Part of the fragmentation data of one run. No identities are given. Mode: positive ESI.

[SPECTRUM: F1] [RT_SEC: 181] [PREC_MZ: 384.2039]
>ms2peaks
89.0596 (3), 133.0900 (2), 139.0706 (3)
144.0748 (3), 151.0396 (2), 151.0721 (3)
155.0714 (2), 166.0900 (4), 183.1056 (2)
199.1315 (3), 231.0880 (4), 283.1567 (3)
297.9675 (2), 331.2008 (2), 364.1780 (2)
381.6946 (7), 382.2030 (5), 384.2049 (100)
//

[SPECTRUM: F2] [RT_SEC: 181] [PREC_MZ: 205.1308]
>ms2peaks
106.9900 (7), 137.0533 (4), 142.0047 (5)
145.0784 (4), 158.0562 (7), 159.0771 (9)
173.0573 (7), 174.9752 (6), 178.1183 (19)
187.1069 (6), 193.0352 (4), 205.1336 (100)
//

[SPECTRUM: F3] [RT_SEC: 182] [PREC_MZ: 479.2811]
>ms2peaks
107.0480 (11), 137.0581 (31), 173.0582 (9)
175.0761 (8), 177.0907 (11), 195.1017 (7)
199.0717 (8), 235.0887 (8), 261.1130 (8)
281.1536 (10), 299.1469 (6), 303.1090 (7)
313.1447 (19), 331.1505 (22), 355.1513 (8)
367.1444 (17), 477.2696 (10), 479.2834 (100)
//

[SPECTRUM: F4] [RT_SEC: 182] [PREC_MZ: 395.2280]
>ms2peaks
89.0586 (100), 133.0846 (64), 144.0775 (49)
166.0879 (70), 177.1118 (28), 186.1126 (10)
188.1023 (49), 195.1220 (10), 199.1270 (9)
210.1161 (22), 221.1217 (12), 221.1421 (10)
232.1258 (10), 262.1535 (10), 263.1568 (9)
283.1827 (10), 339.1730 (9), 393.2031 (19)
//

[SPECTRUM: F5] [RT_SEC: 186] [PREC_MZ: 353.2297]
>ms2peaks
103.0770 (2), 159.0824 (2), 162.0482 (2)
177.0914 (2), 177.1113 (2), 181.0512 (2)
189.9605 (2), 224.1306 (2), 268.1444 (2)
269.1082 (3), 271.0868 (2), 287.1787 (2)
335.2181 (13), 343.1247 (2), 351.1526 (6)
351.1801 (10), 351.2155 (18), 353.2309 (100)
//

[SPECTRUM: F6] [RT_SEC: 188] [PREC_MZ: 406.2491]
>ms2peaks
80.0532 (23), 89.0584 (74), 102.0676 (30)
124.0792 (18), 125.0586 (13), 133.0853 (100)
146.0935 (23), 155.0998 (50), 159.1030 (8)
164.1043 (15), 168.1040 (14), 177.1104 (63)
179.0688 (9), 181.0476 (11), 199.1282 (13)
221.1407 (14), 245.1056 (12), 361.1221 (9)
//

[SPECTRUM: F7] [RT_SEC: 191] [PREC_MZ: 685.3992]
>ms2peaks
138.0652 (1), 221.1209 (1), 267.1149 (1)
274.0647 (1), 341.1597 (1), 367.1950 (1)
387.1600 (1), 405.1818 (1), 407.2927 (1)
435.1309 (1), 453.1304 (1), 468.1482 (1)
552.7961 (1), 656.2936 (1), 682.4601 (1)
683.3857 (3), 683.7543 (2), 685.3963 (100)
//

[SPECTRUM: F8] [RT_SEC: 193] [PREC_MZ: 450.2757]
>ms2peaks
80.0534 (6), 89.0588 (57), 102.0679 (18)
111.0736 (9), 124.0802 (31), 133.0865 (100)
134.0900 (4), 146.0947 (9), 155.0984 (29)
164.1023 (5), 168.1093 (10), 177.1132 (52)
178.1129 (5), 199.1286 (16), 221.1376 (11)
243.1478 (6), 265.1651 (6), 283.1734 (5)
//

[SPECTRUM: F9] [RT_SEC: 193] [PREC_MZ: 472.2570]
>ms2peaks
89.0592 (5), 133.0851 (2), 144.0773 (2)
166.0912 (6), 177.1080 (3), 188.1018 (5)
196.0853 (2), 210.1142 (2), 232.1281 (4)
254.1427 (4), 277.0949 (2), 447.2340 (2)
461.2661 (8), 461.7683 (5), 469.2504 (6)
469.7535 (7), 470.2579 (3), 472.2581 (100)
//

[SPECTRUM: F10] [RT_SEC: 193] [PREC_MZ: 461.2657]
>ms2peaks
89.0588 (100), 107.0659 (10), 133.0855 (75)
144.0791 (36), 166.0877 (56), 177.1117 (40)
188.1021 (99), 199.1245 (8), 210.1150 (51)
221.1374 (20), 232.1325 (35), 254.1444 (22)
276.1557 (10), 315.1079 (9), 459.1628 (8)
459.2316 (14), 459.2732 (8), 461.2660 (21)
//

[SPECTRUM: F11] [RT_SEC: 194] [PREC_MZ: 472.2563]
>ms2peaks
89.0597 (6), 124.0797 (3), 133.0843 (7)
144.0747 (6), 166.0929 (3), 179.1110 (2)
194.9942 (3), 210.1170 (2), 221.1386 (2)
232.1278 (6), 233.0707 (2), 254.1454 (2)
357.1812 (3), 461.2581 (3), 469.2576 (7)
469.7485 (12), 470.2661 (4), 472.2573 (100)
//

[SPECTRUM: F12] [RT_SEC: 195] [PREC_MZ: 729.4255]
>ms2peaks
181.0504 (3), 184.0894 (2), 187.1100 (2)
335.1442 (2), 365.3168 (2), 367.1813 (2)
405.2010 (2), 407.1278 (2), 452.2887 (2)
454.2538 (2), 493.2714 (2), 528.1766 (2)
571.1816 (2), 572.7404 (2), 726.4822 (3)
726.8829 (3), 727.3998 (4), 729.4257 (100)
//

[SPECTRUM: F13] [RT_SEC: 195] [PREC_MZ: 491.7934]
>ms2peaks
89.0616 (35), 133.0876 (100), 134.0867 (34)
144.0780 (47), 177.1096 (57), 188.1000 (69)
209.0759 (32), 210.1178 (65), 232.1327 (56)
243.1501 (30), 254.1414 (42), 277.0916 (27)
372.1175 (30), 469.7605 (26), 472.2953 (29)
480.8050 (27), 483.2839 (88), 483.7853 (46)
//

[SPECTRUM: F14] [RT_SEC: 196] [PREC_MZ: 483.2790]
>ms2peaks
89.0585 (86), 133.0866 (100), 144.0753 (56)
166.0934 (42), 175.0946 (8), 177.1139 (65)
188.1021 (53), 210.1175 (46), 219.1240 (9)
221.1380 (33), 232.1320 (31), 254.1436 (19)
261.1342 (8), 265.1701 (8), 472.2885 (11)
481.2117 (16), 481.2513 (29), 481.3007 (13)
//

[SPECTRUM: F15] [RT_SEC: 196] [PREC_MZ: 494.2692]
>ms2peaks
89.0593 (8), 133.0855 (4), 137.0627 (2)
144.0750 (2), 166.0916 (4), 177.1070 (4)
210.1163 (7), 221.1316 (2), 232.1312 (3)
233.1151 (2), 245.0818 (2), 475.2730 (3)
483.2756 (3), 483.7840 (2), 491.2573 (14)
491.7603 (17), 492.2683 (3), 494.2693 (100)
//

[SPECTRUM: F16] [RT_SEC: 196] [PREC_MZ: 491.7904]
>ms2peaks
89.0601 (96), 133.0881 (36), 144.0735 (52)
146.1015 (33), 166.0894 (100), 177.1122 (62)
188.1010 (42), 243.1549 (54), 326.1502 (27)
384.1217 (27), 451.0600 (26), 469.9286 (27)
477.2964 (33), 480.8054 (30), 483.2758 (31)
483.7849 (33), 484.2778 (26), 490.2725 (27)
//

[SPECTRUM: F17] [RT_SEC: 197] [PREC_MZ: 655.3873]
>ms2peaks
166.0199 (3), 169.1218 (2), 184.0725 (7)
219.0666 (5), 232.0723 (3), 259.1444 (3)
313.1604 (3), 325.1637 (3), 335.1450 (3)
351.2146 (3), 366.0618 (3), 483.1980 (3)
622.0233 (3), 652.3336 (6), 653.2301 (5)
653.3215 (4), 653.3770 (9), 655.3885 (100)
//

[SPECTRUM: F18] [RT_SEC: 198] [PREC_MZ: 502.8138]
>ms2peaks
89.0591 (100), 90.0630 (24), 133.0853 (66)
144.0776 (16), 166.0894 (40), 177.1074 (23)
188.1037 (71), 199.1248 (19), 210.1152 (63)
221.1395 (14), 232.1311 (11), 243.1490 (13)
254.1421 (17), 265.1434 (12), 276.1519 (11)
494.3044 (12), 500.2669 (28), 501.2567 (20)
//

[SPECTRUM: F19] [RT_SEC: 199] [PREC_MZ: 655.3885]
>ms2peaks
149.0689 (3), 179.0717 (3), 184.0911 (4)
199.0923 (3), 222.0654 (3), 224.1138 (4)
228.1972 (3), 270.0684 (4), 280.0646 (3)
281.1299 (4), 310.1709 (4), 337.0977 (3)
414.2044 (4), 453.2448 (6), 533.6716 (3)
653.2265 (5), 653.3726 (12), 655.3832 (100)
//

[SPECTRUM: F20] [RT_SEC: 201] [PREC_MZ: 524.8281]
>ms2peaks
89.0594 (50), 133.0855 (100), 144.0785 (16)
163.0746 (12), 166.0876 (55), 168.1066 (15)
177.1123 (47), 188.1034 (26), 210.1160 (28)
221.1359 (17), 232.1299 (62), 243.1556 (31)
252.1719 (13), 277.1381 (14), 516.3124 (11)
522.2814 (24), 523.2696 (39), 523.3086 (16)
//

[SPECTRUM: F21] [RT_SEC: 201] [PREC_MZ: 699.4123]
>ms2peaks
181.0505 (8), 199.9438 (3), 219.1005 (3)
319.1001 (2), 325.0922 (3), 343.1076 (2)
351.2108 (2), 367.2020 (4), 369.2190 (3)
381.1793 (2), 397.2571 (4), 423.1256 (3)
449.6717 (3), 696.2626 (2), 696.3664 (2)
697.2446 (49), 697.3930 (3), 699.4111 (100)
//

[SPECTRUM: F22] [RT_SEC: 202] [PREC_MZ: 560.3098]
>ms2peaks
89.0586 (6), 117.0888 (1), 133.0838 (6)
144.0794 (2), 177.1123 (3), 197.1026 (2)
210.1173 (3), 254.1462 (2), 263.1391 (2)
276.1551 (2), 320.1839 (3), 549.3153 (2)
549.8246 (3), 557.2974 (6), 557.8167 (6)
558.2947 (2), 558.3280 (3), 560.3082 (100)
//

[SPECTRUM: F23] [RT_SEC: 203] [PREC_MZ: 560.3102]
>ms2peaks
133.0831 (9), 177.1134 (6), 197.0538 (3)
210.1168 (5), 221.1375 (6), 232.1265 (3)
233.0647 (3), 239.1614 (3), 254.1447 (4)
276.1527 (7), 298.1716 (3), 346.1309 (2)
549.3204 (8), 549.8259 (4), 557.2975 (13)
557.8070 (4), 558.3271 (6), 560.3099 (100)
//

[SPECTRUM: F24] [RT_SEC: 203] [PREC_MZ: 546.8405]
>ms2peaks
87.0503 (16), 89.0608 (27), 117.0886 (20)
133.0846 (100), 144.0769 (16), 146.0990 (12)
166.0912 (37), 188.1021 (38), 195.0462 (12)
199.1242 (13), 210.1161 (53), 221.1371 (46)
232.1241 (18), 276.1596 (15), 335.1794 (12)
419.2166 (12), 544.2256 (18), 545.2944 (16)
//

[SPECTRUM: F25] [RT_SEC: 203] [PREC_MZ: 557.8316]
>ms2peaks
89.0597 (63), 133.0870 (100), 143.1052 (25)
155.0987 (25), 177.1102 (100), 188.1054 (44)
210.1149 (46), 218.1065 (27), 221.1452 (24)
243.1568 (35), 247.0791 (33), 254.1372 (57)
331.1406 (28), 331.1874 (31), 383.1422 (58)
549.3384 (26), 549.8332 (52), 555.2737 (24)
//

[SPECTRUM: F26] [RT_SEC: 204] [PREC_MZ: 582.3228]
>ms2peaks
89.0588 (6), 133.0858 (5), 163.0346 (2)
177.1115 (3), 184.0738 (7), 188.1085 (2)
232.1359 (2), 254.1432 (4), 283.0861 (2)
339.1234 (2), 423.2014 (2), 565.2360 (2)
571.3373 (7), 571.8312 (4), 579.3108 (5)
579.8344 (8), 580.3434 (5), 582.3227 (100)
//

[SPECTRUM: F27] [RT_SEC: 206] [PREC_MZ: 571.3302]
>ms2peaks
87.0427 (11), 89.0590 (92), 125.0002 (19)
133.0854 (43), 144.0703 (16), 157.1055 (11)
166.0909 (13), 177.1102 (29), 184.0743 (100)
185.0779 (22), 188.1025 (20), 210.1176 (13)
232.1357 (16), 254.1388 (23), 265.1731 (13)
276.1538 (28), 359.1481 (13), 569.3160 (22)
//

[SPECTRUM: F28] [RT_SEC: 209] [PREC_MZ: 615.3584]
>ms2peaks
87.0415 (33), 89.0613 (100), 133.0837 (95)
144.0750 (42), 166.0834 (41), 167.0744 (40)
175.0960 (35), 181.0448 (44), 184.0725 (48)
188.1024 (31), 210.1134 (38), 221.1402 (44)
232.1289 (55), 267.9518 (35), 276.1580 (48)
298.1669 (31), 612.3177 (49), 613.3438 (41)
//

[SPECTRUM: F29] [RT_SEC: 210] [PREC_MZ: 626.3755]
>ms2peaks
87.0430 (5), 89.0592 (15), 124.0795 (5)
133.0851 (17), 166.0906 (6), 177.1107 (11)
199.1251 (11), 221.1389 (9), 243.1487 (9)
243.9374 (4), 246.9242 (5), 415.9684 (6)
541.0101 (7), 622.0310 (12), 623.0304 (100)
623.3373 (8), 624.0292 (24), 624.3844 (5)
//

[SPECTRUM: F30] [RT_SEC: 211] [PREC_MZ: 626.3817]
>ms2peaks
89.0591 (13), 133.0848 (22), 177.1127 (13)
199.1264 (3), 221.1413 (11), 243.1483 (4)
247.9279 (3), 265.1631 (3), 269.9378 (3)
289.9412 (3), 331.9545 (3), 349.9756 (3)
476.9945 (3), 541.0057 (6), 622.0365 (6)
623.0317 (100), 623.3344 (5), 624.0380 (23)
//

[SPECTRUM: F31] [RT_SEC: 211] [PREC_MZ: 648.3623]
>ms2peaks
89.0602 (4), 151.0298 (2), 177.1118 (4)
181.0437 (3), 188.1051 (5), 199.1213 (3)
293.1684 (2), 313.1585 (3), 331.1725 (3)
349.1993 (3), 351.1854 (3), 637.3665 (5)
637.8754 (5), 645.2793 (2), 645.3552 (6)
645.8756 (14), 646.3818 (12), 648.3628 (100)
//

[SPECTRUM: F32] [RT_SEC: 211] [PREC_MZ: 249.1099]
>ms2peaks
105.0688 (86), 109.0937 (57), 135.0850 (100)
162.0896 (63), 187.1466 (71), 188.1085 (77)
201.0811 (51), 221.1090 (66), 229.0688 (97)
239.1143 (80)
//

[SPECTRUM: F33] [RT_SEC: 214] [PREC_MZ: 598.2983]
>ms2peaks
125.0013 (4), 133.0870 (6), 177.1144 (5)
184.0734 (100), 185.0782 (12), 188.1045 (4)
217.0817 (3), 218.1192 (3), 243.1540 (4)
291.1357 (3), 419.2371 (4), 426.1649 (4)
567.8329 (4), 579.3878 (3), 595.2703 (4)
595.3646 (26), 596.3658 (13), 598.3008 (72)
//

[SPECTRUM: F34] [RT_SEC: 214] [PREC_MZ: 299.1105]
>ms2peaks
121.1020 (9), 155.1071 (7), 163.0914 (6)
203.0968 (7), 247.0890 (11), 247.1334 (6)
252.1397 (5), 253.1910 (5), 265.0943 (8)
265.1425 (6), 268.1337 (5), 270.1470 (5)
271.0853 (7), 281.1793 (7), 288.1320 (5)
297.1786 (7), 297.2314 (5), 299.1120 (100)
//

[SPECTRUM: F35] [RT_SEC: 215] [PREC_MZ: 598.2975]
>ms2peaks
124.9987 (8), 133.0816 (10), 151.0394 (5)
167.0680 (8), 167.1107 (4), 177.1086 (8)
184.0740 (100), 185.0806 (11), 196.0948 (4)
205.0853 (4), 335.1923 (4), 371.1093 (4)
403.2096 (5), 595.2955 (5), 595.3577 (37)
596.3315 (17), 596.3776 (12), 598.3011 (93)
//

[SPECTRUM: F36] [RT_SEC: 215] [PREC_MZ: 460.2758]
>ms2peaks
89.0586 (77), 89.1101 (13), 107.0510 (18)
124.0850 (13), 133.0850 (100), 166.0909 (28)
175.0998 (21), 177.1163 (45), 188.0987 (13)
210.1179 (33), 217.1250 (15), 249.0433 (16)
261.1425 (16), 283.1720 (22), 305.1681 (14)
307.1688 (48), 369.1376 (14), 371.1917 (17)
//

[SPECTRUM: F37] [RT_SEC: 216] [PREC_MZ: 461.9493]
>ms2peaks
80.0538 (33), 87.0457 (15), 89.0574 (80)
102.0669 (28), 111.0716 (12), 124.0807 (74)
131.0683 (36), 133.0836 (100), 144.0777 (12)
155.0994 (37), 166.0909 (20), 168.1078 (17)
177.1155 (65), 199.1238 (13), 220.1250 (11)
221.1382 (14), 227.1324 (17), 460.2176 (15)
//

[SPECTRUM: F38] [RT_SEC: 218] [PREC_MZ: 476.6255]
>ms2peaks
80.0542 (8), 87.0462 (13), 89.0581 (67)
91.0631 (8), 102.0671 (28), 111.0731 (16)
124.0793 (32), 133.0857 (100), 144.0783 (8)
146.0971 (24), 155.1000 (28), 164.1015 (9)
168.1095 (12), 175.0946 (7), 177.1127 (67)
199.1263 (31), 210.1156 (7), 221.1367 (22)
//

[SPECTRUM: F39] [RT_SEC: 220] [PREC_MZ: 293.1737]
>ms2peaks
93.0682 (15), 99.0800 (10), 135.1199 (10)
149.0945 (10), 171.1181 (11), 209.1120 (17)
211.1735 (9), 229.1611 (11), 230.1660 (12)
247.1695 (48), 248.1305 (14), 249.0903 (9)
259.1372 (9), 262.0721 (12), 275.1643 (15)
277.0050 (9), 291.1561 (39), 293.1719 (100)
//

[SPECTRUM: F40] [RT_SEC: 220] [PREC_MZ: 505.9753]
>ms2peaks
80.0552 (21), 89.0585 (77), 117.0907 (13)
124.0807 (47), 133.0853 (100), 144.0783 (23)
146.0922 (29), 155.0978 (23), 166.0889 (15)
175.1029 (13), 177.1146 (52), 199.1248 (13)
210.1132 (14), 221.1218 (11), 221.1383 (15)
232.1359 (16), 265.1446 (15), 503.2984 (13)
//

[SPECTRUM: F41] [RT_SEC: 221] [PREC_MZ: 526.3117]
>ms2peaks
89.0604 (100), 103.0628 (32), 133.0817 (42)
134.0878 (29), 144.0781 (39), 166.0896 (95)
173.0989 (68), 177.1099 (37), 188.1046 (44)
210.1151 (79), 239.1376 (31), 241.1093 (34)
251.1607 (39), 254.1412 (59), 276.1553 (36)
523.2654 (30), 523.3205 (41), 523.7855 (29)
//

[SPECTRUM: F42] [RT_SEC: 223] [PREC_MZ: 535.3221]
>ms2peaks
89.0588 (84), 90.0625 (14), 102.0684 (8)
111.0722 (11), 113.0588 (9), 117.0888 (9)
124.0807 (32), 133.0852 (100), 146.0912 (12)
155.0991 (47), 166.0919 (9), 177.1126 (72)
181.0869 (9), 188.0988 (15), 199.1284 (17)
219.1138 (10), 221.1344 (19), 533.2711 (21)
//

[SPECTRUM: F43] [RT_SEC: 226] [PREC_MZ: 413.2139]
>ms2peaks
87.0464 (9), 107.0857 (7), 125.0941 (9)
139.0774 (6), 155.0829 (8), 165.1153 (8)
173.9942 (5), 195.1163 (6), 227.1586 (5)
229.1607 (6), 249.1002 (6), 290.1646 (10)
305.1560 (7), 411.1627 (7), 411.2043 (8)
411.2395 (9), 411.3108 (8), 413.2113 (100)
//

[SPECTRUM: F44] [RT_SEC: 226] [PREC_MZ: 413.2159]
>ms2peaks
89.0585 (6), 124.0692 (4), 127.0762 (7)
161.1285 (4), 211.1673 (4), 226.0918 (3)
235.1517 (4), 241.1063 (3), 242.0737 (5)
247.1958 (3), 251.1620 (4), 258.1408 (3)
349.1930 (5), 350.0602 (4), 411.1650 (7)
411.2212 (7), 411.2739 (6), 413.2141 (100)
//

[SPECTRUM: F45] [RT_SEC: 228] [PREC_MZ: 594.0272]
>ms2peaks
80.0548 (13), 89.0596 (90), 102.0670 (35)
124.0807 (22), 133.0853 (100), 144.0776 (15)
146.0948 (17), 155.0981 (22), 177.1136 (100)
199.1286 (28), 221.1389 (60), 232.1381 (15)
243.1538 (17), 247.1302 (15), 283.1815 (13)
591.2640 (21), 591.3116 (26), 592.3035 (14)
//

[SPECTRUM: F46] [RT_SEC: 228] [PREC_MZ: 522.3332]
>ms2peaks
89.0550 (34), 133.0875 (51), 147.1000 (30)
177.1143 (66), 191.1408 (26), 206.1309 (30)
228.1436 (44), 297.1602 (30), 330.1808 (22)
339.0983 (30), 381.6631 (23), 405.0944 (23)
501.2856 (28), 519.2126 (23), 519.3140 (100)
519.7986 (66), 520.2646 (28), 520.3014 (33)
//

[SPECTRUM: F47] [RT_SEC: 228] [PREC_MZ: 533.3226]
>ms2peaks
95.0508 (82), 133.0859 (100), 202.1216 (50)
209.1190 (47), 218.1082 (56), 224.1092 (53)
236.9790 (53), 277.1452 (50), 299.0518 (49)
309.2067 (47), 312.1395 (50), 331.1000 (59)
401.2019 (53), 421.1942 (63), 453.9821 (54)
504.0731 (49), 517.3202 (63), 531.2949 (46)
//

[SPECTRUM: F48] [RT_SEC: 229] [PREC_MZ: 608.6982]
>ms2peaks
80.0520 (16), 87.0430 (18), 89.0602 (52)
102.0674 (37), 133.0845 (79), 146.0935 (17)
155.0983 (37), 166.0900 (24), 168.1051 (23)
175.1006 (14), 177.1115 (100), 184.0754 (15)
199.1234 (37), 221.1404 (47), 232.1306 (25)
243.1500 (21), 265.1687 (15), 287.1849 (15)
//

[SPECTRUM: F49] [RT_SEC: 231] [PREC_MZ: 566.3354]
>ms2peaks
89.0610 (58), 168.1067 (41), 177.1121 (61)
184.0732 (18), 202.1058 (22), 217.1267 (41)
221.1384 (44), 247.0526 (21), 265.1657 (25)
307.1490 (21), 320.6838 (22), 351.1702 (24)
488.5106 (20), 545.3115 (24), 563.3048 (44)
563.3517 (100), 563.8237 (23), 564.3497 (53)
//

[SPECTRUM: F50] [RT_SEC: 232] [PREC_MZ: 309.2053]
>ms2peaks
92.0124 (12), 99.0460 (11), 107.0854 (17)
124.9853 (12), 125.0975 (19), 135.0773 (12)
167.0679 (12), 175.0869 (12), 199.1136 (11)
224.1322 (13), 258.2152 (12), 263.0834 (12)
279.1472 (12), 291.1903 (22), 307.1158 (12)
307.1500 (18), 307.1918 (35), 309.2034 (100)
//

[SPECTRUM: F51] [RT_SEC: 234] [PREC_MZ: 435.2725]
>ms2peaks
107.0834 (3), 132.0856 (4), 148.0299 (3)
201.0136 (3), 201.1152 (3), 227.1296 (3)
231.1136 (5), 233.1113 (3), 245.1374 (6)
263.0778 (3), 279.1715 (3), 377.1145 (3)
377.1930 (4), 377.2331 (7), 379.1206 (3)
433.2250 (11), 433.2558 (32), 435.2708 (100)
//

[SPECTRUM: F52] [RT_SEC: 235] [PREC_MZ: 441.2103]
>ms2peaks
93.0715 (3), 97.0965 (3), 161.1360 (5)
197.0431 (5), 212.0684 (4), 221.0791 (4)
245.1378 (4), 261.1850 (3), 279.1712 (3)
331.1540 (5), 385.6929 (3), 413.2399 (3)
421.2727 (3), 438.2508 (5), 438.2967 (4)
439.2294 (11), 439.2608 (6), 441.2118 (100)
//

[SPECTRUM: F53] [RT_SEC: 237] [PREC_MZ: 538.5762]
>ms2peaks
89.0574 (43), 133.0855 (43), 144.0759 (26)
168.1063 (28), 177.1089 (43), 188.1054 (35)
195.1095 (27), 235.1267 (27), 251.1323 (20)
273.1217 (24), 307.1893 (22), 328.1353 (20)
335.1829 (23), 401.7865 (25), 419.2534 (26)
535.3239 (100), 536.2880 (68), 536.3220 (73)
//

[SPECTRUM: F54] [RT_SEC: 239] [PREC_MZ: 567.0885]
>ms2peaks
80.0508 (12), 89.0583 (60), 102.0660 (31)
124.0809 (43), 131.0715 (12), 133.0852 (78)
146.0938 (31), 146.1111 (12), 155.0935 (24)
177.1127 (100), 199.1263 (52), 212.1282 (11)
213.1435 (12), 221.1393 (43), 298.1704 (11)
564.3293 (21), 565.2950 (35), 565.3688 (66)
//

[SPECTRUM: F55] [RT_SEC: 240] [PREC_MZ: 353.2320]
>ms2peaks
93.0702 (6), 121.0634 (9), 149.0071 (8)
157.0414 (5), 184.0710 (6), 203.0550 (6)
203.1411 (8), 206.1024 (6), 213.1231 (6)
236.1352 (5), 242.1172 (6), 255.0902 (6)
255.3116 (5), 259.1234 (6), 319.1905 (18)
351.1827 (14), 351.2164 (24), 353.2282 (100)
//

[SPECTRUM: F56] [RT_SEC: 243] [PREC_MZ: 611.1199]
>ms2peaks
80.0538 (22), 89.0604 (63), 102.0686 (19)
124.0796 (21), 133.0867 (56), 146.0929 (25)
155.1004 (32), 164.1065 (15), 177.1134 (100)
178.1188 (18), 190.1189 (20), 199.1249 (31)
221.1153 (17), 221.1356 (22), 243.1510 (14)
271.1685 (15), 608.3226 (16), 609.3207 (33)
//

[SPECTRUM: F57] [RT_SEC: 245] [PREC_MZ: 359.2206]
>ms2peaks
99.0812 (8), 141.0586 (9), 155.8861 (8)
185.1645 (7), 204.0736 (8), 212.0946 (9)
245.9397 (7), 247.0853 (7), 253.1371 (8)
258.1112 (11), 263.2284 (8), 295.2019 (8)
323.1988 (7), 341.1879 (10), 341.2213 (15)
342.1963 (8), 357.2241 (14), 359.2172 (100)
//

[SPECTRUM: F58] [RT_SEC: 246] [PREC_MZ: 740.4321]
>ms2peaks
149.1002 (10), 159.0964 (8), 163.0797 (17)
184.0739 (100), 185.0715 (8), 209.1226 (8)
246.0848 (10), 293.1974 (8), 297.1505 (8)
320.1078 (8), 337.1985 (9), 345.1234 (8)
384.0263 (8), 553.3470 (8), 582.2872 (8)
737.2805 (10), 737.4382 (18), 740.4388 (83)
//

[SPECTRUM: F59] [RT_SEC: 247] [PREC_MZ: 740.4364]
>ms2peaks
89.0596 (8), 124.9993 (8), 125.0934 (9)
155.1045 (6), 165.1337 (9), 184.0733 (100)
185.0753 (7), 315.1035 (7), 342.1457 (8)
355.0027 (6), 371.1448 (9), 375.1368 (6)
456.0529 (6), 622.0410 (7), 704.4360 (7)
711.3711 (6), 723.4335 (8), 738.4338 (11)
//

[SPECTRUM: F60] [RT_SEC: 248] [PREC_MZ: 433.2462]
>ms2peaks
89.0580 (6), 97.0975 (13), 104.0753 (5)
125.0982 (27), 135.0782 (5), 171.1040 (18)
189.1133 (33), 227.1274 (56), 228.1262 (11)
245.1375 (100), 246.1415 (11), 397.2213 (22)
398.2316 (11), 415.2375 (34), 416.2431 (6)
431.2100 (5), 431.2394 (16), 431.2728 (10)
//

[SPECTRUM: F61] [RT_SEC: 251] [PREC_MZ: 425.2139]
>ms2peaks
121.0680 (6), 141.0919 (6), 151.1115 (6)
159.1182 (11), 184.0703 (5), 193.0790 (6)
193.1289 (7), 215.0743 (8), 229.0847 (7)
301.1100 (6), 328.2960 (9), 333.0273 (7)
342.6934 (6), 398.2278 (6), 416.7013 (7)
423.1948 (9), 423.2506 (9), 425.2173 (100)
//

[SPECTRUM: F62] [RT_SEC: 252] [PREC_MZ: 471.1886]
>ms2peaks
87.0384 (8), 125.0593 (10), 227.0602 (21)
227.1269 (15), 231.1239 (10), 245.0666 (54)
246.0758 (8), 263.0806 (24), 268.1638 (12)
297.1834 (8), 301.0942 (18), 319.1016 (12)
339.1127 (8), 385.1923 (9), 451.2584 (8)
455.2190 (14), 468.2658 (9), 471.1905 (100)
//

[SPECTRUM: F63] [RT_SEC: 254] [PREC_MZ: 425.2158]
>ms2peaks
81.0686 (8), 121.0675 (10), 137.0622 (8)
137.0963 (8), 137.1244 (8), 143.1060 (9)
169.0897 (8), 180.1033 (7), 207.0412 (8)
214.9430 (10), 267.0979 (8), 273.1119 (15)
283.0621 (8), 340.1434 (9), 422.2551 (14)
423.1218 (15), 423.2428 (36), 425.2183 (100)
//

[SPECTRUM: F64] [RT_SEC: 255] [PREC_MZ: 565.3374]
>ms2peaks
107.0844 (7), 138.1038 (9), 143.1125 (8)
161.0588 (11), 206.1221 (7), 232.1347 (9)
285.1017 (15), 311.1786 (8), 331.1556 (7)
363.2311 (7), 364.1988 (8), 530.7691 (8)
552.5585 (8), 554.8514 (8), 556.2143 (8)
562.3343 (17), 563.3066 (30), 563.3632 (100)
//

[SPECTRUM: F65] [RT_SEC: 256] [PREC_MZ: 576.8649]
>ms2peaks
89.0569 (32), 124.0855 (27), 133.0870 (46)
168.1134 (22), 216.1300 (24), 250.1744 (24)
263.1282 (25), 276.1565 (22), 336.2164 (24)
351.1896 (27), 417.2134 (25), 471.2196 (27)
561.2867 (22), 573.3422 (23), 573.3712 (36)
574.3030 (25), 574.3565 (38), 575.3173 (100)
//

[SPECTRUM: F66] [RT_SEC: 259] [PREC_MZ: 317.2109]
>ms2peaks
119.0864 (12), 149.0954 (13), 155.0929 (12)
163.1124 (11), 211.1453 (12), 215.1438 (18)
236.0676 (9), 253.1972 (20), 255.1555 (16)
255.2119 (9), 271.2125 (16), 277.1634 (10)
289.2196 (12), 300.1992 (12), 301.2140 (10)
315.1592 (17), 315.1907 (9), 317.2128 (100)
//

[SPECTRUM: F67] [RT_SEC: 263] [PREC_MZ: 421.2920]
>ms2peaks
135.0804 (5), 187.1113 (7), 193.1271 (6)
224.0804 (5), 231.1180 (6), 245.0947 (4)
249.1517 (4), 253.0315 (4), 257.0989 (4)
272.1742 (5), 323.2495 (4), 323.3288 (5)
341.2222 (4), 403.2831 (8), 404.2786 (4)
419.2428 (60), 419.2727 (43), 421.2915 (100)
//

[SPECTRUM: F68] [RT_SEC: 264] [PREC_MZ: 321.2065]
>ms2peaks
99.0449 (43), 127.0788 (64), 141.0861 (30)
142.0459 (47), 168.1142 (41), 175.1054 (33)
179.1090 (30), 181.1214 (34), 202.0746 (39)
206.0912 (38), 217.1102 (33), 230.1078 (46)
240.1240 (59), 245.0692 (39), 261.0420 (33)
296.1785 (50), 303.2140 (36), 319.1947 (100)
//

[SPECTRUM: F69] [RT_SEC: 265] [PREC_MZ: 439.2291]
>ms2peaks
83.0475 (5), 95.0495 (5), 145.0935 (5)
167.0444 (6), 170.0456 (5), 195.0965 (6)
207.1372 (6), 209.1222 (6), 233.1387 (5)
245.1376 (6), 261.0588 (7), 284.2399 (5)
343.6634 (6), 380.4299 (5), 423.2075 (5)
436.2731 (12), 437.2877 (6), 439.2306 (100)
//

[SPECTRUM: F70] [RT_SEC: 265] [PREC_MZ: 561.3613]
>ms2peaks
122.0671 (25), 133.1021 (30), 175.1187 (28)
228.1579 (28), 237.1440 (25), 239.1280 (25)
282.1533 (25), 289.1818 (39), 303.1231 (25)
345.1470 (26), 383.2171 (40), 390.1634 (28)
429.0349 (25), 445.2922 (30), 497.0410 (25)
543.3147 (26), 559.2805 (79), 559.3265 (100)
//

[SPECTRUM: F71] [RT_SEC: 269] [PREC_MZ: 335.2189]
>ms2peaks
86.0957 (2), 152.0582 (3), 161.0826 (3)
167.1046 (5), 173.1367 (4), 201.1390 (3)
230.7646 (2), 233.1086 (2), 261.0601 (4)
261.2293 (2), 272.1426 (2), 277.9991 (2)
293.0883 (2), 301.0951 (3), 303.1385 (3)
317.2146 (5), 333.1986 (13), 335.2205 (100)
//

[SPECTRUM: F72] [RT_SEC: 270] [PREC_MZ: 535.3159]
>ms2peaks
111.0815 (13), 133.0854 (13), 147.0799 (13)
149.0952 (11), 211.1129 (10), 225.1517 (12)
227.0586 (10), 309.1586 (10), 319.1802 (12)
347.2226 (10), 397.2000 (10), 417.2335 (14)
419.2300 (12), 477.2778 (19), 532.3258 (14)
532.7910 (13), 533.3059 (100), 533.3704 (11)
//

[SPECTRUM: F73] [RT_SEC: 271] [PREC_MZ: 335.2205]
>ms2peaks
95.0458 (2), 95.0898 (2), 121.1025 (2)
137.1234 (2), 143.0356 (2), 143.1052 (2)
163.1089 (2), 174.1167 (2), 184.0116 (2)
185.1349 (1), 216.1825 (2), 219.1081 (2)
245.1411 (2), 290.2092 (2), 317.2050 (2)
333.1648 (5), 333.2078 (7), 335.2191 (100)
//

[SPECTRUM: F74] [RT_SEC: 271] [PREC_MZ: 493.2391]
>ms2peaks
80.0547 (12), 123.0391 (10), 123.0802 (10)
156.0914 (8), 231.1362 (11), 233.0676 (8)
235.1522 (13), 323.1329 (8), 343.1372 (8)
375.2728 (7), 377.2230 (11), 411.1451 (9)
412.9754 (9), 490.2685 (8), 490.7517 (9)
491.2633 (21), 491.2981 (19), 493.2417 (100)
//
